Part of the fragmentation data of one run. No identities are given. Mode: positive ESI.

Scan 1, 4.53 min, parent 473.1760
147.047 999
293.108 286
148.050 107
119.052 93
111.046 90
187.081 65
471.225 54
213.098 50
470.238 49
294.110 48
222.117 36
454.211 33
240.106 32
127.040 32
135.095 31
217.100 31
245.131 31
169.054 30
233.099 30
274.134 30

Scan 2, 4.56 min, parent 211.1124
195.096 999
161.111 478
149.111 150
115.058 127
122.101 126
150.115 104
162.114 90
146.087 83
147.095 78
140.054 78
167.065 55
135.093 47
194.089 46
155.072 45
137.074 40
169.077 40
131.051 39
151.123 37
196.094 37
153.101 36
108.083 35
180.126 34
185.078 34
121.079 33
105.064 32
77.059 32
106.071 31
142.071 31
123.062 31
168.083 31

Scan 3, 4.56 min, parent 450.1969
147.047 999
176.110 361
162.093 335
305.133 320
327.144 301
148.112 293
363.160 280
148.046 272
160.091 270
127.041 263
222.092 236
134.099 225
163.041 223
294.141 211
334.144 211
114.106 202
404.246 202
243.072 198
191.092 196
448.203 194
240.119 192
134.065 190
359.202 188
201.098 185
352.146 185
355.135 185
369.156 185
431.219 185
311.159 183
388.183 183
236.107 181
291.173 181
230.082 177
349.234 177
241.103 175
250.128 175

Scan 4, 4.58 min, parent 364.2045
162.096 999
305.155 918
207.118 908
364.205 618
134.098 511
261.162 336
304.169 333
150.094 257
179.119 250
231.152 236
259.146 228
127.041 210
190.090 205
108.047 195
306.158 195
163.098 186
189.104 180
191.124 177
277.162 166
170.120 162
362.220 159
151.080 149
124.114 145
196.104 144
177.102 143
261.135 135
148.081 134
172.082 129
235.114 126
322.186 126
157.075 123
201.074 123
203.121 121
187.086 120
235.150 115
275.109 115

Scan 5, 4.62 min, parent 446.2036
177.057 999
145.031 301
163.042 251
178.062 249
446.200 158
148.078 157
148.114 139
188.074 128
217.105 122
431.182 117
444.226 111
320.175 109
127.041 108
286.080 101
192.107 100
145.076 99
179.076 99
344.176 99
429.227 99
350.154 97
111.044 96
201.104 96
287.174 95
374.183 95
200.124 91
166.097 90
429.175 90
293.149 89
428.234 87
175.093 86
168.071 86
351.136 86
152.070 84
205.061 84
180.109 83
233.100 83

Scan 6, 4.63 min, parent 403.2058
284.135 999
403.204 563
256.138 474
240.142 434
300.166 427
343.183 412
254.125 257
344.157 254
266.121 251
285.135 187
280.138 185
401.216 175
210.097 171
210.135 161
299.196 156
270.150 154
273.137 136
238.130 133
111.046 131
171.106 131
222.131 130
136.078 124
282.155 119
327.140 117
345.164 117
315.177 112
130.073 111
308.132 110
178.085 107
401.183 107
301.170 105
228.116 102
121.032 102
130.051 101
172.078 101
233.100 100

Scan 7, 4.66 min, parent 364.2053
305.155 999
259.149 927
364.209 550
304.170 371
162.095 282
160.082 256
161.112 255
188.075 250
217.102 250
192.067 248
348.179 240
277.162 212
306.156 209
178.094 198
230.085 190
245.098 190
201.101 189
206.095 185
205.105 182
362.215 182
204.125 179
163.053 175
231.152 175
144.084 170
176.073 170
268.167 169
248.106 166
235.112 163
243.119 160
305.111 160
148.079 159
135.061 156
283.118 156
132.081 152
260.158 150
118.070 149

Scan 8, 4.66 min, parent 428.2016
428.203 999
263.111 778
226.092 566
198.096 532
205.102 398
426.214 391
369.157 387
368.170 361
222.114 336
160.081 322
323.145 301
106.071 299
177.066 297
271.112 295
273.133 290
136.041 288
238.079 285
84.082 279
322.159 274
243.122 267
241.136 260
247.156 260
295.158 256
150.057 253
340.165 249
200.128 246
201.106 242
122.072 237
256.113 237
137.072 232
233.119 232
250.131 228
108.046 221
203.155 221
262.132 221
297.135 219

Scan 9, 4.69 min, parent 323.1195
145.031 999
177.058 926
117.035 465
321.188 321
149.064 244
200.112 231
228.098 229
232.112 229
305.185 227
217.101 221
159.107 217
307.142 204
196.089 202
201.102 198
162.097 186
175.092 186
118.065 177
146.034 171
152.075 171
171.066 169
191.086 169
219.159 169
185.113 167
161.110 165
138.092 163
206.110 161
130.069 159
193.093 159
215.083 159
234.105 159
321.221 159
208.105 154
219.123 154
243.150 154
132.079 152
178.056 152

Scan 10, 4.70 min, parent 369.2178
369.218 999
208.100 431
310.173 415
250.151 389
200.103 330
167.090 317
264.167 317
147.046 312
160.077 296
222.150 288
367.219 280
274.145 278
177.056 272
246.115 270
150.095 264
140.079 259
187.094 254
242.144 254
238.137 251
367.208 251
174.126 248
323.219 248
220.096 235
163.088 233
122.062 230
185.081 225
152.072 217
287.143 217
202.129 214
136.083 211
204.137 211
305.143 211
95.048 209
233.138 209
130.064 206
176.134 204

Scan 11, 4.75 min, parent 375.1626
298.112 999
252.107 907
268.101 807
280.099 679
130.051 634
168.084 582
234.097 498
224.112 468
222.090 447
144.085 444
206.100 425
217.103 409
322.115 401
194.102 360
373.186 355
270.115 347
240.123 339
253.107 339
231.153 328
235.108 317
245.097 317
223.100 314
316.160 306
304.147 300
156.082 298
289.161 298
300.122 298
182.102 290
260.151 281
358.183 281
195.113 279
343.092 279
358.176 276
272.148 273
186.095 271
241.133 265

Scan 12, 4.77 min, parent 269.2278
269.228 999
181.137 901
163.126 322
199.147 296
193.174 219
251.216 217
124.102 184
182.139 178
151.126 168
123.094 128
195.154 102
252.221 92
125.107 77
134.083 76
121.066 72
233.208 70
203.157 68
166.115 66
138.117 56
212.109 56
195.097 52
94.068 51
137.109 51
119.065 50
165.104 50
103.057 49
179.157 49
221.205 49
225.100 48
160.100 47
202.084 47
209.167 46
162.116 46
135.096 45
223.125 45
133.068 44

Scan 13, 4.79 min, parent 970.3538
354.140 999
516.195 311
355.144 275
293.107 245
147.047 244
336.129 213
970.355 161
517.199 118
498.183 74
808.292 70
228.106 63
311.097 51
294.114 51
337.125 49
356.149 39
809.298 34

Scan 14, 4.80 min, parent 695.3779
695.379 999
222.117 315
293.192 161
223.121 37
531.328 33
457.241 32
513.316 25
294.194 24
221.132 22
474.269 16
236.135 12
532.332 11
165.060 11
678.353 10

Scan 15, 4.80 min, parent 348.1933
123.046 999
222.117 935
293.193 249
165.058 157
223.120 118
112.114 76
124.049 71
294.196 67
100.077 60
129.141 55
137.062 54

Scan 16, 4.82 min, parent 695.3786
695.378 999
222.117 566
293.192 259
223.120 63
457.242 44
531.325 43
294.196 40
221.132 28
513.315 23
474.267 23
678.354 18

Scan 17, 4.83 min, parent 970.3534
354.140 999
293.106 263
355.143 238
970.355 231
336.130 231
516.195 227
147.047 191
498.187 110
517.196 73
294.111 69
228.106 66
808.291 48
337.130 47
271.065 41
396.148 35
499.187 33
356.148 31

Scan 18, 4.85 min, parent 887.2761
271.066 999
272.069 199
725.219 146
433.118 141
887.276 79
726.229 57

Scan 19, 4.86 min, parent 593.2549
593.253 999
147.046 547
301.156 333
591.272 247
293.111 242
242.105 179
148.050 173
330.157 147
294.105 136
256.129 132
271.065 132
565.266 132
549.258 126
200.094 122
415.217 121
111.050 119
261.139 115
273.161 111
375.665 111
162.091 110
243.116 110
121.033 108
249.125 108
520.732 105
211.111 103
200.126 102
278.124 102
214.110 100
241.120 100
312.132 100
342.105 100
305.145 99
257.131 98
317.168 97
196.107 94
204.098 94

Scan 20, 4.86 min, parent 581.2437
147.046 999
289.144 470
271.064 415
579.252 314
293.110 226
202.094 219
393.173 204
239.092 200
148.114 195
272.073 195
228.121 184
324.146 180
111.051 163
250.125 162
578.274 162
251.162 160
561.235 160
149.074 158
160.077 158
401.163 158
419.203 158
204.117 156
457.174 152
192.079 151
226.096 151
242.131 151
177.056 147
299.091 147
520.226 147
234.078 145
529.722 143
120.045 141
341.122 140
566.250 140
130.058 138
222.119 138

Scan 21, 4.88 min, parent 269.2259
269.227 999
251.218 661
181.137 628
163.126 357
121.077 273
252.217 262
149.106 248
242.087 246
193.136 237
108.069 216
225.109 214
164.077 210
123.093 204
193.178 204
147.091 195
155.099 185
151.123 183
145.071 174
162.104 174
95.064 164
171.094 164
131.075 157
137.106 149
198.139 138
267.176 138
199.142 136
203.158 136
94.070 132
233.207 130
177.109 128
120.083 126
127.039 124
144.077 124
117.062 120
190.080 120
180.130 118

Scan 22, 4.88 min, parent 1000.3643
354.138 999
516.187 346
1000.358 341
384.150 289
323.118 285
271.065 217
355.145 181
336.129 151
293.107 121
498.181 103
385.153 98
337.134 96
147.047 93
243.102 87
433.117 78
546.212 75
998.366 74
998.406 70
177.062 68
187.076 64
726.249 61
294.111 58
544.199 58
676.239 58
678.246 58
228.111 57
325.119 56
499.187 56
513.218 56
997.459 54
838.300 53
324.129 51
356.159 51
386.164 50
382.149 50
556.241 49

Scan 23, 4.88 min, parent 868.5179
868.524 999
271.066 744
415.115 518
866.389 421
272.070 413
725.303 297
147.047 279
866.301 276
293.104 266
725.217 263
772.357 210
174.080 205
196.062 202
865.296 200
802.344 197
140.074 195
177.115 189
581.211 189
634.276 189
718.287 189
684.290 187
825.298 187
865.349 184
236.096 179
491.212 179
850.813 179
172.087 176
480.222 176
305.155 171
504.701 171
865.403 171
321.110 168
828.605 168
495.256 166
778.254 166
177.058 160

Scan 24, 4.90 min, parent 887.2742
271.065 999
272.068 174
433.119 153
725.217 151
887.275 71
726.223 61
434.122 39

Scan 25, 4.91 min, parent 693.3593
693.361 999
222.117 896
293.190 660
147.046 402
271.061 377
563.276 299
112.094 242
262.130 208
691.314 206
691.381 194
549.229 186
622.044 186
672.789 184
178.048 180
151.123 176
272.114 174
145.081 169
360.120 169
127.040 163
532.318 163
461.205 161
385.142 157
157.081 155
531.319 155
383.170 151
690.299 151
283.061 145
319.142 143
361.142 143
673.249 143
675.295 141
294.113 139
609.658 139
221.096 137
429.163 137
223.127 135

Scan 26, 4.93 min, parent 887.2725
271.065 999
272.067 144
725.216 123
433.118 117
887.271 67
726.219 53

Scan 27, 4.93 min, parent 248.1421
147.080 999
202.135 519
146.073 482
160.090 465
148.086 265
121.080 230
248.140 194
131.064 175
177.139 173
203.136 171
189.139 166
159.094 164
117.063 156
106.100 149
120.066 149
134.076 149
188.077 143
135.090 139
187.107 135
169.074 132
177.104 128
175.082 126
204.159 126
205.090 126
150.107 124
107.065 120
145.059 120
147.042 120
147.108 120
163.047 120
119.062 117
130.074 117
167.132 117
97.053 111
200.137 111
80.054 109

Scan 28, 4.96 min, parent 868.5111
868.510 999
129.104 159
865.490 140
866.485 132
865.980 125
147.044 112
271.060 90
792.945 77
185.164 67
865.350 64
763.333 60
570.322 56
636.848 55
865.288 53
400.148 51
866.114 50
327.132 50
713.520 48
283.057 48
485.249 47
649.376 45
693.763 45
706.317 45
276.153 45
822.280 44
866.975 43
683.318 43
758.997 43
865.425 43
367.105 42
522.261 42
759.398 42
799.827 42
130.097 41
146.110 41
707.833 41

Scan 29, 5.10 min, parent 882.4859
271.060 999
882.483 362
725.208 171
433.111 108
147.045 105
880.466 102
293.107 64
727.310 57
878.326 51
448.705 46
307.144 45
323.116 43
317.171 41
354.101 39
879.371 38
291.129 38
97.032 36
434.112 36
796.496 36
605.239 35
866.492 35
378.153 34
438.151 33
673.318 33
840.280 33
766.367 32
866.365 32
880.294 32
275.222 31
619.235 31
257.088 31
358.988 31
799.344 31
99.048 30
400.215 30
432.098 30

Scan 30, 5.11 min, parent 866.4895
866.490 999
271.060 59
147.041 42
180.075 14
301.096 14
283.060 13
471.205 13
271.158 12
404.196 12
478.163 12
392.153 12
835.318 12
290.141 12
830.293 11
209.089 11
402.204 11
472.199 11
864.321 11
696.526 11
349.140 11
493.141 11
585.281 11
778.751 11
550.207 11
597.339 11
308.116 10
375.138 10
154.105 10
190.110 10
696.264 10
793.664 10
863.194 10
274.106 10
802.922 10

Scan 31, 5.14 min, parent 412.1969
353.149 999
412.198 620
160.075 357
307.143 325
354.153 313
325.149 250
98.102 242
205.098 209
255.108 203
144.082 201
352.172 191
178.138 187
172.078 183
279.155 179
172.107 173
188.071 171
306.157 170
134.099 167
203.165 165
127.043 162
162.076 162
147.052 158
308.155 158
130.051 156
311.100 156
186.109 152
246.112 152
180.067 150
182.124 150
189.102 150
396.169 146
113.097 144
335.150 144
120.079 142
162.091 142
240.136 142

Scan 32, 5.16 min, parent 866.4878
866.484 999
271.060 391
248.089 171
864.312 141
248.119 136
251.110 131
110.064 119
147.044 119
863.294 119
561.302 116
798.303 116
822.361 116
819.424 114
543.577 111
289.109 109
492.220 109
527.696 106
765.303 103
583.253 101
297.155 99
649.211 99
849.311 99
293.101 98
630.236 98
189.102 96
311.156 96
369.185 96
806.837 96
225.123 94
121.030 93
307.136 93
378.135 93
416.109 93
464.179 93
478.162 93
718.830 93

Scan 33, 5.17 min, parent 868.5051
868.504 999
866.488 99
271.061 57
147.043 35
331.136 30
293.102 27
758.312 27
852.472 27
230.103 26
537.227 25
866.763 24
129.101 24
248.089 24
249.132 23
866.350 23
372.149 22
725.207 22
309.155 22
414.144 22
848.489 21
111.048 21
864.367 21
238.073 20
852.355 20
866.407 20
207.071 20
338.109 20
394.177 20
544.296 20
756.654 20
864.474 20
257.107 19
821.281 19
213.088 19
246.164 19
424.166 19

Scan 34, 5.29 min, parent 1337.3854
271.061 999
293.102 824
147.045 631
433.112 534
541.112 433
559.125 341
272.060 302
294.108 218
888.259 196
601.129 193
513.112 181
119.048 158
148.049 156
542.118 156
560.122 151
703.162 143
434.113 141
275.093 136
727.205 136
725.209 134
220.074 123
231.107 118
229.099 116
343.179 116
323.110 114
887.257 114
455.152 111
595.157 111
306.092 102
117.055 101
216.084 99
500.532 99
171.096 97
449.202 97
155.037 94
435.107 92

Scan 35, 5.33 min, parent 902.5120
902.505 999
900.489 315
271.063 229
147.043 217
293.103 156
899.483 149
898.476 98
275.091 88
900.365 85
287.054 67
517.248 57
249.142 53
272.068 52
433.109 52
127.038 48
179.089 47
107.050 46
504.173 45
129.054 45
595.232 45
470.075 44
148.047 43
242.093 42
726.233 42
899.308 42
321.251 41
478.189 41
667.299 41
121.029 40
360.150 40
543.264 40
817.365 40
839.634 40
156.076 39
883.343 39
307.241 38

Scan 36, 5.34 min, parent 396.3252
396.325 999
127.038 110
313.161 97
91.057 92
177.059 89
219.117 89
394.178 87
221.121 86
187.119 80
281.114 80
161.124 78
292.121 78
145.025 76
207.113 75
272.107 72
278.145 72
291.147 72
271.055 71
200.089 69
277.082 68
309.137 68
216.082 67
245.132 67
164.067 66
193.099 66
267.152 66
149.062 65
220.093 65
201.105 64
235.114 64
253.091 64
232.186 63
234.114 63
258.111 63
390.230 63
279.141 62

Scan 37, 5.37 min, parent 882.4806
882.484 999
271.061 165
880.464 89
147.045 48
293.104 29
725.205 27
272.063 16
880.189 16
538.203 15
866.479 14
864.463 14
879.461 14
196.071 13
878.445 13
880.880 13
133.103 13
147.065 13
602.726 12
433.114 12
615.332 12
695.309 12
412.180 11
619.284 11
257.174 11
375.162 11
481.215 11
308.158 10
487.152 10
492.698 10
521.803 10
866.726 10
111.044 10
879.349 10
880.649 10
469.170 10
339.116 10

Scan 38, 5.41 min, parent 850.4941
850.492 999
86.102 23
271.059 23
265.120 22
745.331 22
168.067 22
147.046 21
81.035 21
169.118 21
833.136 19
816.322 19
396.341 18
566.203 18
559.304 17
293.101 17
684.306 17
333.678 17
737.767 16
300.117 16
611.212 16
771.311 16
111.046 16
541.132 16
121.028 16
148.055 16
215.068 16
275.093 15
635.785 15
848.464 15
83.048 15
834.852 15
201.138 14
281.188 14
816.194 14
819.777 14
133.110 14

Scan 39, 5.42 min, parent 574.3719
574.374 999
572.350 106
127.040 103
572.274 91
398.337 81
343.140 78
147.131 76
349.107 75
120.085 74
558.375 70
149.065 66
176.100 63
205.100 63
277.148 63
145.079 62
245.106 60
338.164 60
546.185 60
283.150 58
359.165 56
404.686 56
86.063 55
242.110 55
227.105 53
170.088 52
249.120 52
84.080 51
364.171 51
371.209 51
427.199 51
111.061 50
177.048 50
466.096 50
254.214 50
436.218 50
444.215 50

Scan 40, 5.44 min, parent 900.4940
900.493 999
271.060 142
287.055 91
159.090 87
396.329 81
898.496 75
433.110 65
173.065 64
254.109 61
255.117 59
499.189 57
147.044 53
112.084 52
120.078 52
897.486 52
887.304 50
451.188 49
169.049 47
285.072 46
261.125 45
884.512 45
898.394 45
119.054 45
218.084 45
384.320 45
885.695 44
257.091 43
201.135 42
215.146 42
364.125 42
417.176 42
789.596 42
862.268 42
221.110 41
461.202 41
475.332 41

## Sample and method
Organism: Solanum tuberosum
Acquired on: maXis Impact
Preparation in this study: Potato samples processed by six cooking methods, extracted, 5 ul injected on C18 reversed-phase UHPLC, Bruker maXis Impact, positive-mode LC-MS/MS.
This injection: method: C18 reversed-phase, positive polarity, maXis Impact; strain: All Red; treatment: Chips; material: potato tuber; flesh color: Red
Data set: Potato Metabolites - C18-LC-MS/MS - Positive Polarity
